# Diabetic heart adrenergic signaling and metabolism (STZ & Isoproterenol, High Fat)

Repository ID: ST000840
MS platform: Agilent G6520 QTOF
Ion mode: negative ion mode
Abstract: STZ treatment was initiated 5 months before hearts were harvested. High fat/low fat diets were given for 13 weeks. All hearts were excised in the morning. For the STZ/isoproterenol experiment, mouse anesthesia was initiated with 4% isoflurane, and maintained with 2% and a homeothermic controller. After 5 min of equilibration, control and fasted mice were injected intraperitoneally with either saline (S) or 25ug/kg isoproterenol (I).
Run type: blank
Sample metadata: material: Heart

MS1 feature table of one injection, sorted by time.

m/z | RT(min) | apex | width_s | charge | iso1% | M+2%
263.007 | 0.11 | 8.0e2 | 15 | - | - | -
247.048 | 0.12 | 9.9e2 | 30 | - | - | -
280.981 | 0.22 | 5.4e2 | 20 | - | - | -
265.150 | 0.25 | 8.6e2 | 14 | - | - | -
336.895 | 0.25 | 6.0e2 | 10 | - | - | -
442.136 | 0.27 | 6.3e2 | 12 | - | - | -
325.031 | 0.27 | 5.7e2 | 13 | - | - | -
208.071 | 0.29 | 1.0e3 | 54 | - | - | -
336.899 | 0.30 | 5.2e2 | 6 | - | - | -
235.000 | 0.32 | 5.7e2 | 7 | - | - | -
188.941 | 0.32 | 5.7e2 | 8 | - | - | -
214.914 | 0.32 | 5.4e2 | 10 | - | - | -
152.940 | 0.34 | 5.5e2 | 20 | - | - | -
316.877 | 0.35 | 8.4e2 | 18 | - | - | -
120.036 | 0.35 | 6.7e2 | 11 | - | - | -
176.895 | 0.39 | 5.7e2 | 13 | - | - | -
177.042 | 0.40 | 8.2e2 | 19 | - | - | -
465.138 | 0.44 | 7.7e2 | 4 | - | - | -
422.230 | 0.45 | 9.3e2 | 43 | - | - | -
162.840 | 0.45 | 6.0e2 | 15 | - | - | -
249.040 | 0.45 | 5.5e2 | 9 | - | - | -
330.918 | 0.47 | 8.3e2 | 31 | - | - | -
615.899 | 0.47 | 5.8e2 | 27 | - | - | -
280.985 | 0.47 | 5.7e2 | 13 | - | - | -
312.908 | 0.52 | 7.7e2 | 33 | - | - | -
263.005 | 0.52 | 7.0e2 | 14 | - | - | -
171.136 | 0.52 | 5.3e2 | 16 | - | - | -
275.105 | 0.54 | 7.9e2 | 12 | - | - | -
174.061 | 0.54 | 5.8e2 | 9 | - | - | -
442.138 | 0.55 | 6.9e2 | 12 | - | - | -
271.102 | 0.57 | 8.5e2 | 21 | - | - | -
233.004 | 0.59 | 1.1e3 | 15 | - | - | -
230.987 | 0.59 | 6.3e2 | 21 | - | - | -
120.039 | 0.60 | 7.1e2 | 16 | - | - | -
443.129 | 0.62 | 1.0e3 | 23 | - | - | -
177.038 | 0.62 | 5.9e2 | 12 | - | - | -
613.895 | 0.64 | 6.5e2 | 18 | - | - | -
993.954 | 0.64 | 5.3e2 | 15 | - | - | -
465.125 | 0.65 | 1.0e3 | 13 | - | - | -
247.051 | 0.65 | 9.4e2 | 6 | - | - | -
302.926 | 0.65 | 5.2e2 | 16 | - | - | -
285.100 | 0.69 | 1.2e3 | 74 | - | - | -
265.150 | 0.70 | 7.6e2 | 7 | - | - | -
233.000 | 0.72 | 1.2e3 | 12 | - | - | -
316.881 | 0.72 | 1.0e3 | 58 | - | - | -
330.977 | 0.72 | 6.3e2 | 10 | - | - | -
174.059 | 0.75 | 5.4e2 | 16 | - | - | -
162.838 | 0.77 | 6.0e2 | 17 | - | - | -
877.948 | 0.77 | 5.4e2 | 26 | - | - | -
442.139 | 0.78 | 6.5e2 | 15 | - | - | -
259.922 | 0.82 | 7.3e2 | 29 | - | - | -
828.996 | 0.82 | 6.8e2 | 7 | - | - | -
176.901 | 0.82 | 6.4e2 | 10 | - | - | -
465.130 | 0.83 | 1.1e3 | 31 | - | - | -
265.150 | 0.83 | 7.3e2 | 11 | - | - | -
136.933 | 0.85 | 6.3e2 | 6 | - | - | -
332.271 | 0.87 | 7.7e2 | 46 | - | - | -
430.974 | 0.90 | 6.2e2 | 50 | - | - | -
210.932 | 0.90 | 5.2e2 | 45 | - | - | -
247.052 | 0.92 | 1.0e3 | 9 | - | - | -
691.976 | 0.92 | 7.3e2 | 85 | - | - | -
1010.007 | 0.92 | 6.5e2 | 11 | - | - | -
256.234 | 0.93 | 6.9e2 | 29 | - | - | -
171.139 | 0.97 | 6.1e2 | 15 | - | - | -
286.912 | 0.97 | 5.6e2 | 28 | - | - | -
209.070 | 0.98 | 6.0e2 | 18 | - | - | -
248.976 | 1.02 | 1.2e3 | 11 | - | - | -
325.029 | 1.02 | 7.6e2 | 20 | - | - | -
466.128 | 1.02 | 5.9e2 | 37 | - | - | -
120.038 | 1.03 | 9.0e2 | 42 | - | - | -
316.877 | 1.03 | 7.3e2 | 6 | - | - | -
157.123 | 1.03 | 7.2e2 | 30 | - | - | -
330.920 | 1.03 | 6.6e2 | 10 | - | - | -
828.994 | 1.03 | 6.1e2 | 8 | - | - | -
284.267 | 1.05 | 6.6e2 | 16 | - | - | -
263.008 | 1.07 | 5.7e2 | 12 | - | - | -
247.051 | 1.10 | 9.9e2 | 7 | - | - | -
177.042 | 1.10 | 7.9e2 | 27 | - | - | -
701.519 | 1.10 | 7.4e2 | 7 | - | - | -
259.920 | 1.12 | 7.9e2 | 28 | - | - | -
242.965 | 1.12 | 5.3e2 | 7 | - | - | -
380.978 | 1.13 | 6.3e2 | 36 | - | - | -
1015.991 | 1.13 | 5.3e2 | 25 | - | - | -
130.993 | 1.15 | 6.8e2 | 26 | - | - | -
235.000 | 1.15 | 6.5e2 | 32 | - | - | -
443.132 | 1.17 | 1.2e3 | 48 | - | - | -
316.882 | 1.17 | 9.8e2 | 7 | - | - | -
271.098 | 1.17 | 8.4e2 | 40 | - | - | -
442.136 | 1.20 | 8.4e2 | 42 | - | - | -
691.980 | 1.20 | 6.7e2 | 11 | - | - | -
247.048 | 1.22 | 1.1e3 | 14 | - | - | -
1010.004 | 1.23 | 8.5e2 | 31 | - | - | -
195.810 | 1.23 | 7.1e2 | 28 | - | - | -
465.134 | 1.27 | 9.2e2 | 17 | - | - | -
613.897 | 1.27 | 5.3e2 | 16 | - | - | -
176.898 | 1.28 | 6.4e2 | 21 | - | - | -
249.037 | 1.28 | 5.4e2 | 19 | - | - | -
389.308 | 1.28 | 5.4e2 | 57 | - | - | -
422.227 | 1.30 | 1.0e3 | 6 | - | - | -
111.002 | 1.30 | 5.5e2 | 32 | - | - | -
265.027 | 1.30 | 5.1e2 | 26 | - | - | -
94.924 | 1.32 | 5.5e2 | 9 | - | - | -
157.124 | 1.35 | 6.7e2 | 4 | - | - | -
260.920 | 1.35 | 5.8e2 | 22 | - | - | -
325.180 | 1.35 | 5.1e2 | 12 | - | - | -
422.232 | 1.38 | 9.4e2 | 13 | - | - | -
280.980 | 1.38 | 6.6e2 | 14 | - | - | -
392.292 | 1.40 | 9.8e2 | 75 | - | - | -
247.046 | 1.42 | 1.0e3 | 9 | - | - | -
332.270 | 1.42 | 8.2e2 | 32 | - | - | -
227.202 | 1.42 | 6.2e2 | 46 | - | - | -
177.041 | 1.43 | 6.6e2 | 15 | - | - | -
171.139 | 1.43 | 6.0e2 | 17 | - | - | -
600.236 | 1.43 | 6.0e2 | 26 | - | - | -
406.159 | 1.45 | 1.2e3 | 78 | - | - | -
208.072 | 1.45 | 1.0e3 | 35 | - | - | -
465.126 | 1.45 | 9.0e2 | 10 | - | - | -
312.908 | 1.45 | 7.8e2 | 9 | - | - | -
289.061 | 1.46 | 1.3e3 | 81 | - | - | -
422.227 | 1.46 | 8.4e2 | 6 | - | - | -
613.903 | 1.46 | 6.0e2 | 20 | - | - | -
193.056 | 1.48 | 5.4e2 | 33 | - | - | -
94.926 | 1.50 | 5.5e2 | 23 | - | - | -
257.925 | 1.51 | 8.9e2 | 30 | - | - | -
316.882 | 1.51 | 8.7e2 | 14 | - | - | -
621.323 | 1.53 | 1.1e3 | 7 | - | - | -
318.881 | 1.53 | 6.2e2 | 38 | - | - | -
130.992 | 1.53 | 5.7e2 | 7 | - | - | -
198.953 | 1.55 | 8.8e2 | 9 | - | - | -
193.054 | 1.55 | 5.6e2 | 7 | - | - | -
389.310 | 1.56 | 6.1e2 | 15 | - | - | -
285.098 | 1.58 | 9.1e2 | 11 | - | - | -
177.044 | 1.58 | 8.1e2 | 11 | - | - | -
367.240 | 1.58 | 6.1e2 | 11 | - | - | -
637.209 | 1.60 | 8.8e2 | 6 | - | - | -
318.152 | 1.61 | 1.0e3 | 7 | - | - | -
755.386 | 1.61 | 5.8e2 | 9 | - | - | -
757.386 | 1.61 | 5.6e2 | 11 | - | - | -
687.346 | 1.61 | 5.4e2 | 6 | - | - | -
725.366 | 1.61 | 5.4e2 | 4 | - | - | -
486.249 | 1.63 | 1.1e3 | 7 | - | - | -
135.895 | 1.63 | 8.4e2 | 44 | - | - | -
422.118 | 1.63 | 7.7e2 | 6 | - | - | -
319.092 | 1.63 | 6.0e2 | 6 | - | - | -
501.257 | 1.65 | 1.1e3 | 7 | - | - | -
389.131 | 1.65 | 9.8e2 | 5 | - | - | -
514.260 | 1.65 | 8.5e2 | 14 | - | - | -
693.347 | 1.65 | 6.2e2 | 9 | - | - | -
326.024 | 1.65 | 6.0e2 | 8 | - | - | -
202.054 | 1.65 | 5.7e2 | 10 | - | - | -
753.371 | 1.65 | 5.5e2 | 8 | - | - | -
470.253 | 1.66 | 1.3e3 | 9 | - | - | -
331.104 | 1.66 | 1.2e3 | 8 | - | - | -
402.143 | 1.66 | 1.1e3 | 6 | - | - | -
228.933 | 1.66 | 1.1e3 | 14 | - | - | -
316.064 | 1.66 | 1.0e3 | 9 | - | - | -
317.099 | 1.66 | 9.0e2 | 8 | - | - | -
473.256 | 1.66 | 8.7e2 | 8 | - | - | -
138.941 | 1.66 | 7.8e2 | 17 | - | - | -
559.270 | 1.66 | 7.7e2 | 6 | - | - | -
673.348 | 1.66 | 7.6e2 | 6 | 1 | 53 | -
416.268 | 1.66 | 7.1e2 | 8 | - | - | -
374.142 | 1.66 | 6.5e2 | 5 | - | - | -
276.050 | 1.68 | 1.2e3 | 12 | - | - | -
329.095 | 1.68 | 1.1e3 | 8 | - | - | -
288.068 | 1.68 | 9.8e2 | 8 | - | - | -
174.060 | 1.68 | 9.3e2 | 16 | - | - | -
701.354 | 1.68 | 8.3e2 | 12 | - | - | -
502.243 | 1.68 | 7.8e2 | 9 | - | - | -
346.099 | 1.68 | 7.8e2 | 8 | - | - | -
516.267 | 1.68 | 7.4e2 | 6 | - | - | -
304.062 | 1.68 | 7.0e2 | 6 | - | - | -
257.047 | 1.68 | 5.6e2 | 10 | - | - | -
192.071 | 1.68 | 5.5e2 | 9 | - | - | -
529.273 | 1.70 | 1.1e3 | 9 | - | - | -
246.901 | 1.70 | 1.1e3 | 14 | - | - | -
432.261 | 1.70 | 1.1e3 | 8 | - | - | -
472.240 | 1.70 | 9.3e2 | 20 | - | - | -
499.241 | 1.70 | 9.2e2 | 6 | - | - | -
261.129 | 1.70 | 6.6e2 | 6 | - | - | -
372.138 | 1.70 | 6.1e2 | 8 | - | - | -
447.262 | 1.71 | 1.2e3 | 8 | - | - | -
253.021 | 1.71 | 8.5e2 | 7 | - | - | -
198.893 | 1.71 | 8.2e2 | 15 | - | - | -
663.339 | 1.71 | 7.0e2 | 14 | - | - | -
230.987 | 1.71 | 6.5e2 | 6 | - | - | -
560.273 | 1.71 | 5.3e2 | 6 | - | - | -
664.334 | 1.71 | 5.1e2 | 7 | - | - | -
180.928 | 1.73 | 1.2e3 | 15 | - | - | -
407.278 | 1.73 | 1.1e3 | 16 | - | - | -
491.258 | 1.73 | 7.3e2 | 4 | - | - | -
240.882 | 1.73 | 6.8e2 | 16 | - | - | -
140.936 | 1.73 | 5.7e2 | 6 | - | - | -
292.894 | 1.73 | 5.2e2 | 5 | - | - | -
408.279 | 1.73 | 5.2e2 | 7 | - | - | -
587.279 | 1.75 | 9.3e2 | 9 | - | - | -
411.172 | 1.75 | 9.2e2 | 6 | - | - | -
176.986 | 1.75 | 7.0e2 | 16 | - | - | -
248.898 | 1.75 | 5.4e2 | 11 | - | - | -
98.953 | 1.75 | 5.3e2 | 13 | - | - | -
488.262 | 1.76 | 7.9e2 | 8 | - | - | -
238.887 | 1.76 | 7.8e2 | 12 | - | - | -
162.960 | 1.76 | 7.4e2 | 12 | - | - | -
681.328 | 1.76 | 6.4e2 | 11 | - | - | -
463.254 | 1.78 | 1.0e3 | 5 | - | - | -
198.957 | 1.78 | 9.2e2 | 9 | - | - | -
409.177 | 1.80 | 1.2e3 | 6 | - | - | -
132.869 | 1.80 | 6.9e2 | 18 | - | - | -
1122.011 | 1.80 | 6.9e2 | 11 | - | - | -
449.248 | 1.81 | 1.2e3 | 5 | - | - | -
713.351 | 1.81 | 7.9e2 | 15 | - | - | -
160.843 | 1.83 | 1.2e3 | 21 | - | - | -
553.260 | 1.83 | 1.1e3 | 9 | - | - | -
162.839 | 1.83 | 9.6e2 | 20 | - | - | -
210.935 | 1.83 | 6.3e2 | 14 | - | - | -
697.345 | 1.85 | 8.9e2 | 23 | - | - | -
642.317 | 1.85 | 6.2e2 | 5 | - | - | -
605.298 | 1.86 | 1.2e3 | 13 | - | - | -
673.336 | 1.86 | 1.2e3 | 15 | - | - | -
625.308 | 1.86 | 1.1e3 | 10 | - | - | -
397.174 | 1.86 | 1.1e3 | 5 | - | - | -
637.318 | 1.86 | 1.1e3 | 13 | - | - | -
729.367 | 1.86 | 9.9e2 | 22 | - | - | -
693.341 | 1.86 | 8.1e2 | 9 | - | - | -
745.371 | 1.86 | 6.4e2 | 7 | - | - | -
707.354 | 1.86 | 6.4e2 | 18 | - | - | -
474.247 | 1.86 | 6.0e2 | 9 | - | - | -
548.274 | 1.86 | 5.8e2 | 8 | - | - | -
199.805 | 1.88 | 1.2e3 | 12 | - | - | -
416.268 | 1.88 | 1.1e3 | 7 | - | - | -
607.320 | 1.88 | 1.1e3 | 14 | - | - | -
631.298 | 1.88 | 1.0e3 | 17 | - | - | -
663.327 | 1.88 | 1.0e3 | 30 | - | - | -
683.341 | 1.88 | 9.3e2 | 16 | - | - | -
755.378 | 1.88 | 7.6e2 | 13 | - | - | -
733.358 | 1.88 | 6.3e2 | 19 | - | - | -
726.348 | 1.88 | 5.9e2 | 8 | - | - | -
743.361 | 1.88 | 5.9e2 | 10 | - | - | -
169.086 | 1.88 | 5.8e2 | 4 | - | - | -
636.322 | 1.88 | 5.5e2 | 8 | - | - | -
591.296 | 1.90 | 1.3e3 | 22 | - | - | -
403.193 | 1.90 | 1.2e3 | 8 | - | - | -
713.360 | 1.90 | 1.0e3 | 16 | - | - | -
661.336 | 1.90 | 1.0e3 | 16 | - | - | -
186.972 | 1.90 | 9.8e2 | 8 | - | - | -
649.310 | 1.90 | 9.3e2 | 7 | - | - | -
797.137 | 1.90 | 8.1e2 | 11 | - | - | -
649.113 | 1.90 | 8.0e2 | 6 | - | - | -
709.351 | 1.90 | 7.6e2 | 11 | - | - | -
118.903 | 1.90 | 6.8e2 | 7 | - | - | -
769.380 | 1.90 | 5.5e2 | 9 | - | - | -
556.278 | 1.90 | 5.3e2 | 17 | - | - | -
625.322 | 1.91 | 1.3e3 | 24 | - | - | -
225.147 | 1.91 | 1.2e3 | 7 | - | - | -
214.146 | 1.91 | 1.2e3 | 15 | - | - | -
653.327 | 1.91 | 1.0e3 | 22 | - | - | -
416.262 | 1.91 | 9.7e2 | 14 | - | - | -
609.315 | 1.91 | 9.7e2 | 18 | - | - | -
677.323 | 1.91 | 9.3e2 | 8 | - | - | -
729.353 | 1.91 | 8.9e2 | 11 | - | - | -
701.338 | 1.91 | 8.9e2 | 12 | - | - | -
669.325 | 1.91 | 8.7e2 | 10 | - | - | -
679.338 | 1.91 | 8.5e2 | 11 | - | - | -
749.364 | 1.91 | 8.4e2 | 9 | - | - | -
771.388 | 1.91 | 5.2e2 | 7 | - | - | -
535.270 | 1.93 | 1.1e3 | 18 | - | - | -
731.363 | 1.93 | 9.6e2 | 12 | - | - | -
691.346 | 1.93 | 9.6e2 | 33 | - | - | -
741.349 | 1.93 | 8.2e2 | 8 | - | - | -
703.345 | 1.93 | 8.1e2 | 11 | - | - | -
528.262 | 1.93 | 7.7e2 | 16 | - | - | -
468.230 | 1.93 | 7.5e2 | 11 | - | - | -
584.305 | 1.93 | 6.7e2 | 9 | - | - | -
198.060 | 1.95 | 1.3e3 | 16 | - | - | -
573.269 | 1.95 | 1.3e3 | 5 | - | - | -
603.963 | 1.95 | 1.3e3 | 25 | - | - | -
641.328 | 1.95 | 1.2e3 | 17 | - | - | -
739.342 | 1.95 | 1.2e3 | 14 | - | - | -
669.334 | 1.95 | 1.0e3 | 9 | - | - | -
224.164 | 1.95 | 9.8e2 | 9 | - | - | -
727.365 | 1.95 | 9.7e2 | 7 | - | - | -
828.991 | 1.95 | 9.3e2 | 24 | - | - | -
369.315 | 1.95 | 9.2e2 | 8 | - | - | -
724.349 | 1.95 | 9.0e2 | 17 | - | - | -
717.350 | 1.95 | 8.4e2 | 13 | - | - | -
146.026 | 1.95 | 8.2e2 | 11 | - | - | -
687.331 | 1.95 | 8.1e2 | 32 | - | - | -
542.270 | 1.95 | 7.7e2 | 8 | - | - | -
1051.462 | 1.95 | 6.9e2 | 5 | - | - | -
477.254 | 1.96 | 1.3e3 | 12 | - | - | -
639.322 | 1.96 | 1.3e3 | 17 | - | - | -
306.279 | 1.96 | 1.2e3 | 10 | - | - | -
565.298 | 1.96 | 1.2e3 | 11 | - | - | -
595.298 | 1.96 | 1.1e3 | 11 | - | - | -
129.092 | 1.96 | 9.5e2 | 6 | - | - | -
439.290 | 1.96 | 8.3e2 | 6 | - | - | -
450.259 | 1.96 | 7.3e2 | 9 | - | - | -
705.348 | 1.96 | 7.3e2 | 12 | - | - | -
796.146 | 1.96 | 6.7e2 | 11 | - | - | -
127.039 | 1.96 | 6.4e2 | 9 | - | - | -
627.310 | 1.98 | 1.2e3 | 10 | - | - | -
280.265 | 1.98 | 1.0e3 | 10 | - | - | -
681.343 | 1.98 | 9.8e2 | 23 | - | - | -
1049.471 | 1.98 | 8.8e2 | 6 | - | - | -
705.989 | 1.98 | 8.7e2 | 7 | - | - | -
677.334 | 1.98 | 8.6e2 | 35 | - | - | -
143.071 | 1.98 | 7.6e2 | 17 | - | - | -
569.114 | 1.98 | 7.5e2 | 10 | - | - | -
723.595 | 2.00 | 1.3e3 | 8 | - | - | -
327.174 | 2.00 | 1.2e3 | 11 | - | - | -
169.088 | 2.00 | 1.1e3 | 8 | - | - | -
651.315 | 2.00 | 1.1e3 | 17 | - | - | -
139.076 | 2.00 | 1.1e3 | 15 | - | - | -
549.293 | 2.00 | 1.1e3 | 8 | - | - | -
410.326 | 2.00 | 8.0e2 | 10 | - | - | -
177.091 | 2.00 | 7.5e2 | 7 | - | - | -
355.169 | 2.01 | 1.3e3 | 7 | - | - | -
329.160 | 2.01 | 1.3e3 | 15 | - | - | -
357.932 | 2.01 | 1.3e3 | 15 | - | - | -
725.346 | 2.01 | 1.3e3 | 22 | - | - | -
57.036 | 2.01 | 1.3e3 | 16 | - | - | -
419.030 | 2.01 | 1.2e3 | 7 | - | - | -
400.308 | 2.01 | 1.0e3 | 9 | - | - | -
349.177 | 2.01 | 9.6e2 | 7 | - | - | -
693.974 | 2.01 | 9.6e2 | 18 | - | - | -
450.253 | 2.01 | 8.0e2 | 9 | - | - | -
468.244 | 2.01 | 7.4e2 | 10 | - | - | -
383.297 | 2.01 | 7.2e2 | 9 | - | - | -
448.243 | 2.01 | 6.8e2 | 10 | - | - | -
589.293 | 2.03 | 1.3e3 | 10 | - | - | -
227.197 | 2.03 | 1.3e3 | 6 | - | - | -
275.150 | 2.03 | 1.1e3 | 12 | - | - | -
369.322 | 2.03 | 1.1e3 | 7 | - | - | -
659.334 | 2.03 | 1.1e3 | 5 | - | - | -
195.102 | 2.03 | 1.1e3 | 13 | - | - | -
665.337 | 2.03 | 1.0e3 | 8 | - | - | -
151.076 | 2.03 | 1.0e3 | 13 | - | - | -
689.340 | 2.03 | 1.0e3 | 27 | - | - | -
645.321 | 2.03 | 9.8e2 | 10 | - | - | -
715.350 | 2.03 | 9.6e2 | 17 | - | - | -
436.064 | 2.03 | 8.5e2 | 6 | - | - | -
695.347 | 2.03 | 8.1e2 | 14 | - | - | -
423.073 | 2.05 | 1.3e3 | 11 | - | - | -
442.149 | 2.05 | 1.2e3 | 6 | - | - | -
99.046 | 2.05 | 1.2e3 | 16 | - | - | -
416.982 | 2.05 | 1.2e3 | 9 | - | - | -
97.066 | 2.05 | 1.1e3 | 17 | - | - | -
373.294 | 2.05 | 1.1e3 | 10 | - | - | -
629.314 | 2.05 | 1.1e3 | 9 | - | - | -
259.129 | 2.05 | 1.1e3 | 12 | - | - | -
711.351 | 2.05 | 9.0e2 | 28 | - | - | -
164.064 | 2.05 | 7.1e2 | 7 | - | - | -
351.179 | 2.06 | 1.2e3 | 7 | - | - | -
493.039 | 2.06 | 1.1e3 | 7 | - | - | -
179.060 | 2.06 | 9.9e2 | 7 | - | - | -
565.018 | 2.06 | 7.6e2 | 5 | - | - | -
415.096 | 2.08 | 1.3e3 | 9 | - | - | -
555.064 | 2.08 | 1.0e3 | 5 | - | - | -
217.110 | 2.08 | 7.4e2 | 10 | - | - | -
727.360 | 2.08 | 7.3e2 | 7 | - | - | -
227.020 | 2.09 | 1.3e3 | 9 | - | - | -
617.480 | 2.11 | 1.2e3 | 5 | - | - | -
715.595 | 2.11 | 1.0e3 | 10 | - | - | -
673.313 | 2.11 | 9.9e2 | 8 | - | - | -
567.279 | 2.13 | 1.3e3 | 14 | - | - | -
369.236 | 2.13 | 1.2e3 | 14 | - | - | -
574.105 | 2.13 | 1.2e3 | 19 | - | - | -
637.296 | 2.13 | 1.2e3 | 7 | - | - | -
150.887 | 2.13 | 1.1e3 | 6 | - | - | -
650.124 | 2.13 | 7.6e2 | 8 | - | - | -
699.323 | 2.14 | 1.1e3 | 9 | - | - | -
701.336 | 2.14 | 1.1e3 | 6 | - | - | -
575.109 | 2.14 | 9.6e2 | 17 | - | - | -
719.372 | 2.14 | 9.2e2 | 11 | - | - | -
811.163 | 2.14 | 8.8e2 | 6 | - | - | -
709.341 | 2.14 | 8.1e2 | 9 | - | - | -
938.005 | 2.14 | 7.3e2 | 4 | - | - | -
705.102 | 2.14 | 7.2e2 | 4 | - | - | -
645.305 | 2.16 | 1.3e3 | 20 | - | - | -
869.165 | 2.16 | 1.2e3 | 8 | 1 | 78 | -
428.181 | 2.16 | 8.9e2 | 14 | - | - | -
500.233 | 2.16 | 7.4e2 | 12 | - | - | -
1093.239 | 2.18 | 1.3e3 | 12 | 1 | 64 | -
739.346 | 2.18 | 1.3e3 | 18 | - | - | -
756.542 | 2.18 | 1.1e3 | 11 | - | - | -
603.477 | 2.18 | 1.0e3 | 11 | - | - | -
749.364 | 2.18 | 8.5e2 | 9 | - | - | -
703.570 | 2.18 | 7.1e2 | 9 | - | - | -
749.585 | 2.19 | 1.2e3 | 10 | - | - | -
714.629 | 2.19 | 8.4e2 | 13 | - | - | -
799.544 | 2.19 | 8.3e2 | 13 | - | - | -
713.604 | 2.19 | 6.1e2 | 5 | - | - | -
945.192 | 2.21 | 1.1e3 | 6 | - | - | -
381.256 | 2.21 | 8.4e2 | 8 | - | - | -
565.268 | 2.21 | 6.6e2 | 8 | - | - | -
927.693 | 2.21 | 6.6e2 | 9 | - | - | -
1149.223 | 2.21 | 6.0e2 | 6 | - | - | -
705.575 | 2.23 | 1.3e3 | 15 | 1 | 47 | -
475.210 | 2.23 | 1.2e3 | 9 | - | - | -
973.774 | 2.23 | 1.1e3 | 11 | 1 | 80 | -
